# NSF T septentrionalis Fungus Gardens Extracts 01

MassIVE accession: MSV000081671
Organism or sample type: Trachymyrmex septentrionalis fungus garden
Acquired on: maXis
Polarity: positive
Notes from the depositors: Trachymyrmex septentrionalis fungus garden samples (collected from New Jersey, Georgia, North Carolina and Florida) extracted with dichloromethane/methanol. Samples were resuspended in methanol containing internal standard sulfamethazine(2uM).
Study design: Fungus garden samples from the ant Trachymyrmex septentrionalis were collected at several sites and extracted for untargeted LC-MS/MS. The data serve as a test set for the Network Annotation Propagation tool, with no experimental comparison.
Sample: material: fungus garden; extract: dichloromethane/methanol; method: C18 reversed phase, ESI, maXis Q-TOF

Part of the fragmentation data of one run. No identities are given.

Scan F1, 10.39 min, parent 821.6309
m/z	I(rel)
315.209	33
323.161	25
334.165	90
350.160	29
352.178	43
361.211	77
389.206	100
390.206	41
417.276	26
547.409	24

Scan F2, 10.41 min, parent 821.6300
m/z	I(rel)
317.222	43
334.164	67
350.157	22
352.176	28
361.212	44
389.203	100
390.210	36
394.191	24
477.323	21
565.414	22

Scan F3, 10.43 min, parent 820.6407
m/z	I(rel)
315.206	24
317.217	27
318.232	15
333.157	19
343.198	20
350.163	47
361.210	19
389.208	100
407.211	16
435.284	15

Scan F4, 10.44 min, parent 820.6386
m/z	I(rel)
315.205	79
317.222	22
318.227	19
343.198	21
345.215	38
361.208	48
389.208	100
390.206	49
501.350	18
649.477	23

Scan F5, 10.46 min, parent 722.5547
m/z	I(rel)
218.153	28
244.135	32
262.146	64
288.122	39
290.132	27
306.136	25
308.148	100
309.152	29
326.162	36
719.566	39

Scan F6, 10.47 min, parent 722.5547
m/z	I(rel)
228.085	20
241.195	29
241.217	16
262.145	33
280.157	20
308.148	100
309.148	17
452.335	37
499.453	17
719.608	18

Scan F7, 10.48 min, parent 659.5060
m/z	I(rel)
225.075	18
227.091	13
434.250	19
544.356	38
545.360	13
546.372	35
547.377	15
656.487	69
657.490	41
659.505	100

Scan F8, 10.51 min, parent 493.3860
m/z	I(rel)
219.133	5
269.134	17
270.152	4
329.131	4
365.176	4
381.260	100
382.263	23
441.809	4
447.259	3
493.386	56

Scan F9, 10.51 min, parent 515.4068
m/z	I(rel)
202.134	6
228.237	5
262.142	7
365.121	5
445.335	5
483.382	100
484.382	41
485.390	12
512.521	5
515.411	90

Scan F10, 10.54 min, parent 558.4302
m/z	I(rel)
220.126	7
254.282	8
266.316	8
297.308	7
318.113	8
472.031	6
517.415	8
526.405	100
527.409	30
528.425	13

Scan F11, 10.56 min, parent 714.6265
m/z	I(rel)
191.179	56
209.188	92
227.197	49
417.378	39
433.302	44
435.387	100
436.388	40
453.400	29
454.388	33
463.415	28

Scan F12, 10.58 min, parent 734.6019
m/z	I(rel)
177.092	11
181.052	13
265.184	12
273.191	27
306.130	14
317.189	15
337.225	11
345.181	100
363.198	13
732.569	12

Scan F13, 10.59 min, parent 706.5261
m/z	I(rel)
377.320	18
380.208	13
436.265	15
438.285	23
448.346	12
548.417	16
550.407	37
594.402	17
704.615	11
706.524	100

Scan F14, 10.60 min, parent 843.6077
m/z	I(rel)
217.104	7
265.119	8
339.111	7
355.095	6
425.331	5
532.765	6
549.415	5
761.610	10
784.598	12
843.605	100

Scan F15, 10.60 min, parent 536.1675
m/z	I(rel)
225.044	17
281.051	18
282.278	11
283.037	8
299.061	100
300.061	33
301.058	18
326.965	9
344.976	22
359.026	11

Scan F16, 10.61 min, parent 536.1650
m/z	I(rel)
281.051	46
282.275	24
283.039	15
299.061	100
300.064	15
301.062	15
344.975	16
359.027	16
415.037	22
416.030	12

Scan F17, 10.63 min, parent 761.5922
m/z	I(rel)
184.075	9
185.058	6
205.087	10
267.096	7
295.079	14
313.091	6
576.505	10
621.490	7
758.553	6
761.588	100

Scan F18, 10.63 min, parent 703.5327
m/z	I(rel)
177.089	63
193.121	35
265.183	66
299.065	15
337.234	100
338.240	19
353.266	15
425.321	20
517.378	16
594.407	23

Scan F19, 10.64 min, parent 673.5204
m/z	I(rel)
177.086	91
178.090	13
193.120	100
249.145	11
265.175	38
266.182	22
337.233	69
338.240	19
425.325	23
497.369	11

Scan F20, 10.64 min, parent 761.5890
m/z	I(rel)
184.088	22
197.078	17
236.131	12
267.084	23
295.080	30
323.159	13
621.502	13
759.557	13
759.594	13
761.598	100

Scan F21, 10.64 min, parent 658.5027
m/z	I(rel)
241.165	11
268.123	11
309.024	11
374.256	14
401.402	12
546.380	30
549.366	15
656.500	19
656.576	10
658.502	100

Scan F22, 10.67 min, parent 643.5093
m/z	I(rel)
177.090	100
178.094	7
193.118	78
221.081	8
265.179	15
337.234	97
338.233	19
353.263	16
497.382	48
498.377	9

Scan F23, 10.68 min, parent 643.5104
m/z	I(rel)
177.089	63
178.089	10
193.120	57
194.121	11
337.233	100
338.238	17
353.264	11
354.264	7
365.194	9
497.382	36

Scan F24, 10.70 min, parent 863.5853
m/z	I(rel)
238.238	10
265.262	10
293.106	15
329.239	11
504.254	25
802.578	11
803.547	11
804.563	10
861.558	17
863.591	100

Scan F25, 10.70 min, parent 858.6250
m/z	I(rel)
207.127	15
293.103	28
309.101	13
311.110	100
312.121	24
367.172	23
385.179	14
503.336	15
519.249	20
856.590	20

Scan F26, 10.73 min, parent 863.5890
m/z	I(rel)
284.125	9
310.098	11
311.114	32
330.128	11
586.385	10
587.483	10
749.446	12
804.609	12
861.575	25
863.586	100

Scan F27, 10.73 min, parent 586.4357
m/z	I(rel)
209.153	4
324.215	3
335.018	3
362.184	10
418.246	35
419.256	8
474.310	100
475.315	38
530.375	34
531.376	7

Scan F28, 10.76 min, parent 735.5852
m/z	I(rel)
213.165	12
279.135	31
297.142	16
364.264	16
391.259	100
392.267	23
409.273	51
521.396	34
522.396	11
651.521	25

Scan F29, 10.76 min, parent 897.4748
m/z	I(rel)
415.172	20
563.225	100
564.234	22
619.285	60
620.289	20
675.347	47
676.383	13
677.354	17
711.274	13
731.423	11

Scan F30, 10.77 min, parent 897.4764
m/z	I(rel)
287.156	10
415.177	16
416.175	15
513.237	14
563.225	100
564.231	15
619.288	63
675.353	23
676.364	28
732.435	10

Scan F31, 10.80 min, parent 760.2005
m/z	I(rel)
223.062	66
225.047	26
226.042	25
285.011	35
299.061	91
300.067	30
355.074	100
356.070	54
371.110	26
757.572	52

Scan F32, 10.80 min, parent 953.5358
m/z	I(rel)
563.222	98
564.230	61
565.235	19
619.285	75
620.285	53
675.352	100
676.363	24
731.413	47
732.414	19
732.465	18

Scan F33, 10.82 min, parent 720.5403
m/z	I(rel)
392.287	16
436.259	15
450.299	20
504.141	21
549.475	20
564.421	20
608.403	40
608.437	26
718.558	18
720.536	100

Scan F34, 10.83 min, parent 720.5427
m/z	I(rel)
280.154	8
392.288	8
452.296	24
548.398	7
564.422	26
565.435	10
608.416	27
609.427	22
660.545	10
720.539	100

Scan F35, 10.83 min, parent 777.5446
m/z	I(rel)
184.071	18
267.086	21
285.101	38
299.062	26
355.066	64
359.023	26
718.521	19
775.534	32
775.620	22
777.543	100

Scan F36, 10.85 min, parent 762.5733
m/z	I(rel)
184.073	17
239.235	14
281.048	12
313.272	100
314.276	49
355.066	16
374.119	15
418.993	13
551.501	32
552.503	40

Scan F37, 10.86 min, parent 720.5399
m/z	I(rel)
324.141	5
436.265	7
496.288	15
497.290	6
548.384	7
564.435	5
608.416	55
609.417	32
610.427	9
720.539	100

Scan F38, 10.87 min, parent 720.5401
m/z	I(rel)
260.130	5
324.141	9
325.148	5
452.298	5
496.292	9
497.295	6
548.401	8
608.415	52
609.424	20
720.540	100

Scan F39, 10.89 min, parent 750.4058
m/z	I(rel)
408.304	2
504.986	3
575.502	2
709.378	100
710.386	47
711.379	59
712.375	19
717.584	3
747.578	12
748.573	6

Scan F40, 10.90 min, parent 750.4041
m/z	I(rel)
312.168	2
322.137	2
693.357	2
694.367	2
709.379	100
710.382	52
711.381	47
712.382	14
747.577	3
748.562	5

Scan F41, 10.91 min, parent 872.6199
m/z	I(rel)
323.106	13
362.164	12
381.176	11
565.734	10
593.275	25
594.273	14
832.506	11
869.648	10
870.604	22
872.620	100

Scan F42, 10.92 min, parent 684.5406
m/z	I(rel)
195.068	11
209.137	6
221.045	51
223.058	10
239.056	100
240.055	12
241.069	9
253.105	7
317.282	6
496.270	10

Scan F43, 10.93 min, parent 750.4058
m/z	I(rel)
693.349	1
709.379	100
710.381	42
710.500	2
711.380	49
712.382	17
713.392	2
747.649	1
748.571	2

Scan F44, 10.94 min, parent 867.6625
m/z	I(rel)
273.173	11
288.158	20
316.152	18
334.165	13
335.167	12
360.160	15
362.160	100
363.165	25
380.169	61
812.600	11

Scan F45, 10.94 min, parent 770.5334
m/z	I(rel)
267.085	68
278.138	41
322.135	42
322.204	45
350.203	72
424.270	100
430.228	39
480.332	70
481.338	41
511.358	39

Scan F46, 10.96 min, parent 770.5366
m/z	I(rel)
266.142	33
278.139	66
322.124	100
322.199	27
362.163	27
368.206	42
391.278	55
424.273	55
425.272	35
481.343	33

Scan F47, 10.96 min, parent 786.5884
m/z	I(rel)
184.074	13
221.049	6
279.085	9
287.003	5
336.141	8
672.443	9
674.467	11
675.466	7
784.564	20
786.583	100

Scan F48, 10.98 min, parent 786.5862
m/z	I(rel)
245.134	5
279.086	4
290.145	4
291.139	4
336.140	4
377.191	3
417.296	4
675.473	5
784.567	22
786.581	100

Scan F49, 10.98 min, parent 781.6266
m/z	I(rel)
184.074	27
244.131	20
246.151	39
290.136	57
316.115	23
317.119	33
318.140	29
336.144	100
392.209	23
407.372	17

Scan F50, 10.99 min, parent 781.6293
m/z	I(rel)
184.075	17
244.136	35
246.148	69
290.138	52
292.152	27
316.121	41
318.131	35
336.145	100
354.153	16
392.206	17

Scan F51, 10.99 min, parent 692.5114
m/z	I(rel)
207.135	3
577.368	8
578.374	8
579.388	23
580.393	11
581.393	4
689.499	39
690.500	16
690.560	7
692.512	100

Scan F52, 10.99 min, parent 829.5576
m/z	I(rel)
213.161	6
237.088	9
296.251	11
339.297	6
369.245	7
525.224	9
554.011	8
609.367	9
658.475	7
829.559	100

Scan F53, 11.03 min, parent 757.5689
m/z	I(rel)
184.068	3
206.988	3
319.223	5
428.332	3
515.375	4
632.934	3
645.447	13
646.454	6
755.520	3
757.565	100

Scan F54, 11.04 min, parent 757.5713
m/z	I(rel)
184.074	3
319.226	4
431.248	3
432.247	3
515.371	2
600.370	2
645.444	10
646.447	2
722.548	2
757.570	100

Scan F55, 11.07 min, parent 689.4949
m/z	I(rel)
195.067	5
221.044	3
223.059	6
241.071	27
242.079	6
465.246	10
577.371	20
578.374	7
579.385	9
689.495	100

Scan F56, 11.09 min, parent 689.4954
m/z	I(rel)
197.080	14
223.061	8
239.060	3
241.072	20
385.254	3
573.530	3
577.369	25
578.370	6
579.382	12
689.494	100

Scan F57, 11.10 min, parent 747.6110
m/z	I(rel)
187.147	1
230.136	1
313.279	1
464.414	1
499.595	1
551.517	1
575.501	1
709.384	2
745.535	2
747.609	100

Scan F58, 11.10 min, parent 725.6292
m/z	I(rel)
191.180	83
209.189	64
210.191	43
237.224	94
417.376	94
435.383	97
445.405	100
454.400	39
463.413	67
464.417	50

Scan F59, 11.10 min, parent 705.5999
m/z	I(rel)
175.138	5
223.071	7
225.050	5
285.006	6
341.010	5
355.074	8
407.359	7
519.400	5
577.468	6
705.597	100

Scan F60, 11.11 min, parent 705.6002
m/z	I(rel)
299.060	10
355.064	6
357.062	8
358.065	7
407.361	10
645.500	8
646.494	7
648.528	8
703.512	18
705.601	100

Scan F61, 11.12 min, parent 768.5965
m/z	I(rel)
210.073	29
312.147	27
350.195	33
368.208	29
396.266	28
424.267	100
425.275	27
480.326	91
481.332	49
554.411	36

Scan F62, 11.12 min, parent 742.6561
m/z	I(rel)
191.178	65
209.193	60
237.226	98
417.374	70
435.379	87
436.377	100
445.406	73
446.409	46
463.416	52
481.423	48

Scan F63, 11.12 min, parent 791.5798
m/z	I(rel)
205.087	9
305.158	9
307.170	9
355.069	10
446.253	9
497.217	9
678.458	16
789.539	16
789.620	100
791.581	48

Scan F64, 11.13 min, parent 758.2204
m/z	I(rel)
225.043	36
281.048	33
285.005	29
299.061	100
300.059	49
341.021	32
355.068	65
359.027	93
360.029	25
415.038	46

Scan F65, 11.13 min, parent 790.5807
m/z	I(rel)
172.990	8
283.034	9
369.218	9
481.346	8
555.436	7
590.007	8
736.644	9
786.572	10
787.554	13
790.583	100

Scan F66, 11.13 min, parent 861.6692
m/z	I(rel)
345.216	13
373.210	12
374.216	9
391.217	9
435.220	9
496.087	9
593.263	10
654.441	10
859.585	13
861.681	100

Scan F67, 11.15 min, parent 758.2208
m/z	I(rel)
225.043	34
239.096	30
281.049	21
299.060	100
341.020	27
355.069	27
359.027	49
415.037	27
416.038	20
429.086	23

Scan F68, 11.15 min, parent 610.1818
m/z	I(rel)
221.084	23
239.094	70
285.013	46
299.063	70
300.060	26
355.070	100
356.071	70
357.065	23
400.986	33
418.993	43

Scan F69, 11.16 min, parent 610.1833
m/z	I(rel)
221.083	13
239.094	39
266.997	16
285.010	39
299.063	43
355.069	100
356.071	34
357.068	18
415.036	14
418.992	25

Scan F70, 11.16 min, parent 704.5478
m/z	I(rel)
225.038	21
276.157	24
304.154	100
322.166	74
323.164	24
350.156	52
434.288	43
462.285	20
546.417	26
704.540	42

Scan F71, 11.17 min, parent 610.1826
m/z	I(rel)
221.083	13
239.095	40
266.999	17
281.050	13
285.010	48
299.062	42
355.070	100
356.071	35
357.068	16
418.995	21

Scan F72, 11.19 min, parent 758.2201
m/z	I(rel)
225.046	17
239.095	27
281.051	29
299.061	100
300.062	22
341.016	21
355.069	41
359.030	48
415.037	48
429.085	21

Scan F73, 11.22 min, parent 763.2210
m/z	I(rel)
225.045	42
281.052	42
282.051	47
299.060	100
300.062	68
301.058	77
359.027	94
361.028	59
416.047	45
431.084	49

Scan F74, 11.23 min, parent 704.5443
m/z	I(rel)
245.116	23
286.143	100
304.154	47
322.166	79
323.171	18
350.158	60
434.287	69
435.294	21
462.288	44
704.539	24

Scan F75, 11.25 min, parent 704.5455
m/z	I(rel)
245.118	24
286.144	71
287.145	22
304.156	68
322.165	100
350.160	74
434.289	36
462.284	65
463.286	23
592.422	23

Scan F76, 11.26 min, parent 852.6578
m/z	I(rel)
224.072	7
239.091	6
299.062	15
335.272	7
356.068	8
359.027	11
430.094	8
431.086	17
850.672	6
852.649	100

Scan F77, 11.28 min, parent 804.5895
m/z	I(rel)
364.209	12
372.256	13
379.253	14
401.381	12
468.315	15
699.571	13
765.549	12
801.590	20
802.578	14
804.589	100

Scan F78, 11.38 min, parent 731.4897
m/z	I(rel)
495.282	29
551.323	39
579.353	20
607.397	24
647.416	40
685.418	25
686.438	77
687.443	100
720.386	54
722.379	29

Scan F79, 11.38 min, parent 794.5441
m/z	I(rel)
495.265	42
496.276	24
551.325	76
552.328	29
607.395	76
608.391	41
663.457	100
664.471	34
773.367	21
792.636	15

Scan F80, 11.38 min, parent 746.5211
m/z	I(rel)
495.260	47
496.278	12
551.319	53
607.400	61
608.394	19
663.445	36
685.437	100
686.441	33
687.452	19
744.598	12

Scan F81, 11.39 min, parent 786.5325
m/z	I(rel)
352.180	12
440.193	12
459.338	12
495.265	35
551.332	80
552.337	30
607.389	100
608.406	42
663.460	41
664.445	19

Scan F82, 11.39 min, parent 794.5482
m/z	I(rel)
495.269	24
496.267	21
551.325	70
552.331	43
607.390	100
608.390	31
663.451	38
664.459	22
755.325	11
773.391	11

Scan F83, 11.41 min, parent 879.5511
m/z	I(rel)
217.105	100
217.134	11
218.107	13
306.040	6
367.269	6
435.141	7
445.266	6
575.402	7
724.014	6
876.678	5

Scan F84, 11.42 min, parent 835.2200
m/z	I(rel)
285.026	19
297.089	19
299.060	68
355.072	100
356.072	42
357.065	22
358.062	18
359.035	28
373.106	22
430.086	18

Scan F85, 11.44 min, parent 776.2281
m/z	I(rel)
184.077	29
299.065	35
355.069	84
356.061	35
460.952	37
480.962	27
534.966	100
536.970	27
551.328	31
715.550	29

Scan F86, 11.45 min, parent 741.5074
m/z	I(rel)
371.229	15
405.344	19
405.414	15
599.490	16
627.468	12
684.514	12
685.432	43
686.433	20
739.603	14
741.503	100

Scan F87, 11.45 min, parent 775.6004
m/z	I(rel)
285.006	18
299.064	26
355.070	25
359.023	21
534.968	25
535.967	17
607.394	23
663.451	29
773.599	38
775.604	100

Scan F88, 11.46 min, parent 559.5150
m/z	I(rel)
357.066	8
422.938	8
521.354	7
556.574	8
557.298	13
559.513	100

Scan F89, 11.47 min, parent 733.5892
m/z	I(rel)
177.165	14
204.125	12
259.240	14
350.186	11
495.260	11
578.453	12
607.385	15
730.517	16
731.557	23
733.593	100

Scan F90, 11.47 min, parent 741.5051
m/z	I(rel)
193.087	15
330.259	11
360.245	12
363.048	17
409.378	11
522.343	12
685.407	15
687.431	12
739.472	11
741.506	100

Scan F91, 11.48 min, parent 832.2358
m/z	I(rel)
225.043	30
239.098	41
299.060	46
301.063	25
355.068	100
356.076	32
359.024	25
416.034	16
429.077	17
489.044	25

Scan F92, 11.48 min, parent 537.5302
m/z	I(rel)
191.141	9
213.047	11
223.061	8
263.089	16
282.276	100
282.339	8
283.280	34
299.302	12
369.177	11
477.277	7

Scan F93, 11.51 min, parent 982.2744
m/z	I(rel)
239.092	45
281.051	18
299.063	45
300.057	27
355.065	100
357.072	24
359.032	44
415.039	69
429.087	57
504.110	31

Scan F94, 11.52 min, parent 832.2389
m/z	I(rel)
239.093	24
281.050	30
299.062	40
355.071	100
356.069	34
357.069	22
359.026	39
360.031	15
415.038	26
429.087	25

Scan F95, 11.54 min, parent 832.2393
m/z	I(rel)
225.043	12
239.096	25
299.060	34
300.061	18
355.070	100
356.072	39
357.067	16
359.029	30
360.028	12
415.034	27

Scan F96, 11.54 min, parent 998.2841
m/z	I(rel)
299.062	43
355.068	100
356.073	18
357.070	27
359.027	52
371.097	29
372.101	20
373.086	14
430.090	20
445.122	17

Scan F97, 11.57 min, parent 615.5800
m/z	I(rel)
208.133	15
223.080	7
251.176	8
396.188	10
530.414	12
596.550	6
615.575	100

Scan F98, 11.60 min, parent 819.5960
m/z	I(rel)
291.117	13
293.228	13
296.089	12
483.034	13
539.268	12
616.481	14
707.528	13
816.630	18
817.587	33
819.591	100

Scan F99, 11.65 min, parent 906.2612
m/z	I(rel)
239.095	53
299.062	42
341.027	34
355.069	100
356.070	40
429.087	79
625.261	51
626.271	40
903.561	40
904.568	37

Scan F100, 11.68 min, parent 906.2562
m/z	I(rel)
225.042	48
239.094	38
299.061	28
355.068	100
359.027	47
429.086	77
430.092	40
625.263	48
626.265	34
903.569	44
